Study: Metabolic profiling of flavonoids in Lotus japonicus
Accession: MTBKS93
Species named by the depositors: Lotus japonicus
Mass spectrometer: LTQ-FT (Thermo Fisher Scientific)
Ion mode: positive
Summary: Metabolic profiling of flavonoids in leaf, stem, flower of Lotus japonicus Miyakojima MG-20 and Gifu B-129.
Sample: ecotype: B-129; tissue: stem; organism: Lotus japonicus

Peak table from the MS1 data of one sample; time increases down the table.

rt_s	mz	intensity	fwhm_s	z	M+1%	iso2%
2657	575.1977	1.9e5	10	1	27	3
2659	266.2336	2.5e5	19	-	-	-
2659	683.2221	1.6e5	9	1	32	8
2662	433.1148	2.4e5	10	1	20	-
2663	271.1889	4.6e5	5	1	15	-
2666	294.2650	5.9e5	8	-	-	-
2668	1093.3625	1.6e5	12	1	59	25
2674	271.1890	4.9e5	4	-	-	-
2676	631.2989	1.9e6	12	2	64	-
2676	650.2732	1.6e5	14	2	63	-
2686	266.2337	2.7e5	25	1	14	-
2687	945.3456	2.8e5	9	1	45	13
2690	294.2650	5.8e5	28	-	-	-
2692	266.2336	2.6e5	4	1	12	-
2696	727.2119	2.1e5	9	1	33	7
2700	294.2650	5.7e5	21	-	-	-
2719	945.5118	4.6e5	17	1	50	14
2720	271.1889	5.7e5	57	-	-	-
2728	294.2650	5.6e5	15	1	15	1
2736	271.1890	4.8e5	4	1	13	-
2739	294.2650	5.4e5	16	1	15	1
2739	266.2336	2.8e5	49	1	14	-
2740	479.2143	1.2e6	10	1	23	2
2740	496.2411	6.5e5	10	1	22	2
2740	501.1966	4.5e5	10	1	22	2
2740	461.2039	2.4e5	10	1	23	-
2748	1041.4974	2.1e5	12	1	56	18
2754	266.2336	2.6e5	13	-	-	-
2761	271.1889	5.9e5	60	1	13	-
2765	266.2336	2.8e5	6	-	-	-
2773	631.2993	3.9e5	10	2	70	-
2775	266.2336	2.9e5	10	1	14	-
2792	294.2649	5.6e5	76	-	-	-
2796	651.3055	7.8e5	9	1	33	6
2796	266.2336	3.0e5	42	-	-	-
2798	271.1889	5.5e5	5	-	-	-
2801	466.2668	3.0e5	9	1	23	-
2801	431.2295	2.2e5	9	1	22	-
2802	1105.5865	3.1e5	12	1	57	20
2802	471.2222	2.8e5	11	1	20	-
2802	449.2403	1.8e5	10	1	23	-
2827	563.1059	3.0e5	11	1	26	3
2828	271.1889	6.1e5	67	1	13	-
2828	376.0396	6.1e5	1634	-	-	-
2828	609.2839	3.3e5	792	-	-	-
2828	266.2336	2.9e5	12	-	-	-
2838	642.2426	1.9e5	9	1	27	5
2839	625.2160	2.1e5	9	1	28	-
2843	294.2650	5.5e5	20	-	-	-
2849	266.2336	2.9e5	38	1	14	-
2850	971.3609	2.2e5	10	1	52	17
2852	380.0339	1.8e5	1120	-	-	-
2866	549.2146	1.8e5	11	1	32	5
2877	271.1889	5.8e5	70	1	12	-
2877	294.2649	5.8e5	20	1	17	-
2888	266.2336	2.7e5	15	1	13	-
2888	810.9214	1.8e5	755	-	-	-
2890	517.1364	2.2e5	11	1	25	-
2898	266.2336	2.8e5	16	-	-	-
2908	266.2336	2.8e5	19	-	-	-
2921	1191.5884	3.0e5	9	1	61	23
2926	378.0366	5.6e5	1634	-	-	-
2940	271.1889	5.4e5	12	1	12	1
2940	810.4199	2.2e5	792	-	-	-
2956	271.1889	5.2e5	8	-	-	-
2957	521.1678	5.5e5	11	1	26	2
2957	538.1946	3.2e5	11	1	27	3
2960	271.1889	5.2e5	4	-	-	-
2962	294.2649	6.7e5	79	-	-	-
2962	633.2956	1.8e5	12	1	35	-
2963	973.5070	5.5e5	9	1	56	17
2968	266.2336	3.2e5	33	1	13	-
2969	271.1890	6.2e5	8	1	15	-
2971	266.2337	3.4e5	4	1	15	-
2971	271.1891	6.8e5	12	1	13	-
2972	1067.5140	3.0e5	14	1	53	20
2973	1045.5284	4.2e6	13	1	55	20
2973	522.7658	2.1e5	12	2	51	-
2973	562.7545	1.7e5	16	2	62	-
2974	252.2180	1.7e5	16	1	14	-
2976	266.2337	3.3e5	5	-	-	-
2977	252.2179	1.5e5	4	1	16	-
2980	294.2651	7.1e5	18	-	-	-
2983	711.2171	8.5e5	9	1	32	7
2984	728.2438	6.2e5	10	1	34	9
2984	733.1997	2.6e5	10	1	33	9
2984	271.1890	5.1e5	7	-	-	-
2995	294.2649	7.2e5	16	-	-	-
2995	394.2088	2.5e5	10	1	18	-
2995	469.3559	2.0e5	22	-	-	-
2995	399.1642	1.6e5	10	1	18	-
2997	1123.6873	2.1e5	23	-	-	-
3005	431.1363	2.3e5	8	1	22	-
3006	376.0407	4.4e5	5	1	13	101
3062	376.0399	1.5e5	11	1	16	101
3081	810.4203	2.8e5	15	-	-	-
3082	480.9867	3.0e5	15	1	17	51
3090	810.4157	2.3e5	5	-	-	-
3099	480.9907	3.5e5	12	1	16	54
3099	478.9938	2.3e5	12	-	-	-
3117	478.9894	2.5e5	37	1	16	-
3117	482.9846	1.8e5	19	1	14	23
3117	610.2885	1.8e5	10	-	-	-
3123	480.9872	3.8e5	28	-	-	-
3126	810.4211	3.5e5	50	-	-	-
3159	814.9955	3.6e5	14	1	29	99
3160	609.2848	5.6e5	42	-	-	-
3165	810.9238	3.0e5	14	-	-	-
3165	610.2888	2.0e5	14	1	18	-
3183	810.4274	3.4e5	18	2	87	-
3183	816.9993	3.3e5	10	-	-	-
3183	815.0026	3.0e5	10	-	-	-
3183	818.9972	1.8e5	13	-	-	-
3184	480.9871	3.8e5	21	-	-	-
3184	478.9898	2.7e5	22	-	-	-
3184	482.9845	1.9e5	21	-	-	-
3187	818.9856	1.7e5	6	-	-	-
3206	810.4159	2.9e5	19	-	-	-
3211	478.9910	2.5e5	10	-	-	-
3213	482.9860	1.8e5	10	1	14	16
3225	478.9898	2.5e5	12	1	17	-
3225	811.4241	1.5e5	30	-	-	-
3240	480.9869	3.8e5	21	1	16	49
3254	810.4213	3.7e5	36	2	90	-
3254	814.9941	3.6e5	54	1	28	98
3254	818.9861	2.0e5	10	1	32	31
3265	480.9887	3.7e5	18	-	-	-
3270	810.4269	3.3e5	24	2	90	-
3270	815.0009	3.2e5	18	1	33	101
3270	478.9898	2.4e5	16	-	-	-
3270	482.9847	1.9e5	16	1	14	-
3270	818.9964	1.9e5	18	1	29	31
3271	609.2851	5.9e5	11	1	34	-
3297	810.4182	3.6e5	11	-	-	-
3297	482.9836	1.5e5	6	-	-	-
3298	816.9937	3.4e5	11	-	-	-
3312	810.4264	3.1e5	9	1	44	3
3312	478.9905	2.4e5	9	1	17	-
3312	482.9855	1.8e5	9	1	15	-
3318	810.4185	3.5e5	13	2	88	-
3318	816.9923	3.3e5	13	1	31	54
3325	480.9876	3.6e5	7	-	-	-
3325	478.9902	2.3e5	8	-	-	-
3326	810.9234	2.9e5	3	-	-	-
3329	482.9894	2.0e5	13	-	-	-
3334	610.2911	1.9e5	16	-	-	-
3337	814.9886	2.5e5	11	-	-	-
3338	609.2817	4.4e5	8	-	-	-
3345	480.9871	3.6e5	30	-	-	-
3349	810.4206	3.6e5	29	-	-	-
3356	810.9216	3.0e5	6	-	-	-
3360	478.9897	2.5e5	32	-	-	-
3360	482.9847	1.9e5	32	-	-	-
3365	810.4249	3.7e5	12	2	84	-
3366	818.9922	2.1e5	30	-	-	-
3370	814.9969	3.5e5	30	1	31	107
3370	610.2892	2.1e5	58	1	18	-
3370	308.0029	1.5e5	20	1	11	-
3375	814.9897	3.2e5	13	1	30	-
3375	810.4167	3.2e5	13	-	-	-
3375	818.9844	1.7e5	13	1	32	-
3380	815.0016	3.6e5	11	1	31	-
3380	818.9982	2.1e5	9	-	-	-
3381	816.9827	2.4e5	9	-	-	-
3382	810.4283	3.5e5	11	-	-	-
3386	478.9902	2.3e5	19	-	-	-
3392	810.4173	3.8e5	11	2	86	-
3392	814.9904	3.5e5	11	1	31	103
3392	818.9850	1.9e5	13	1	29	30
3398	609.3073	3.4e5	9	-	-	-
3401	810.4465	2.6e5	8	1	49	-
3401	817.0163	2.6e5	6	1	30	-
3401	478.9968	2.4e5	10	1	13	-
3403	480.9858	2.6e5	3	-	-	-
3404	810.4191	3.8e5	3	2	88	-
3404	814.9924	3.6e5	3	1	30	104
3404	818.9871	1.9e5	3	1	31	31
3404	610.2872	1.9e5	3	1	17	-
3404	480.9927	3.7e5	9	-	-	-
3404	482.9919	1.9e5	10	-	-	-
3404	610.2988	1.8e5	10	-	-	-
3407	810.4667	2.2e5	8	-	-	-
3413	480.9870	3.3e5	6	1	16	51
3413	810.9238	3.1e5	7	2	49	-
3413	610.2891	2.0e5	7	1	18	-
3414	814.9963	3.4e5	6	-	-	-
